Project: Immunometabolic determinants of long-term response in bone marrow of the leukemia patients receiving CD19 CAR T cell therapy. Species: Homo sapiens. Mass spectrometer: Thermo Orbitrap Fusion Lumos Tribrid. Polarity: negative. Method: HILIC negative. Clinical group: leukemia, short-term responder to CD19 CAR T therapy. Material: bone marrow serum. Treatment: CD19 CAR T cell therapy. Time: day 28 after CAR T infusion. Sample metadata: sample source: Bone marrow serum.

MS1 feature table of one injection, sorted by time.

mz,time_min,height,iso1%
74.0247,7.15,4.3e5,-
198.0384,7.15,2.2e5,-
115.0036,7.18,7.3e5,-
226.0333,7.18,1.8e5,-
254.9610,7.18,1.7e5,-
114.0196,7.18,1.5e5,-
337.0544,7.18,9.3e4,-
144.0302,7.19,1.2e6,6
116.0099,7.19,6.7e5,-
82.0298,7.19,2.9e5,-
115.0259,7.19,9.5e4,-
139.0262,7.19,8.0e4,-
72.0201,7.19,7.9e4,-
341.9662,7.19,7.8e4,-
216.0361,7.20,1.1e6,-
215.0385,7.20,2.4e5,-
215.0420,7.20,2.4e5,-
285.9998,7.20,2.1e5,-
142.0509,7.20,2.0e5,-
324.0937,7.20,1.4e5,-
315.0722,7.20,1.3e5,-
98.0247,7.20,1.3e5,-
117.0193,7.20,1.3e5,-
257.9836,7.20,1.1e5,-
151.0261,7.20,9.5e4,-
228.0853,7.21,2.6e5,-
320.9971,7.21,1.4e5,-
152.9958,7.21,8.6e4,-
432.9537,7.21,8.4e4,40
326.1457,7.22,9.6e5,16
294.1127,7.22,2.5e5,25
75.0087,7.23,7.5e5,-
218.0331,7.23,3.5e5,21
142.0509,7.23,3.4e5,-
88.0040,7.23,3.3e5,-
72.9930,7.23,3.1e5,-
255.0722,7.23,3.0e5,9
268.0673,7.23,2.6e5,-
217.0362,7.23,2.5e5,-
348.0156,7.23,2.0e5,18
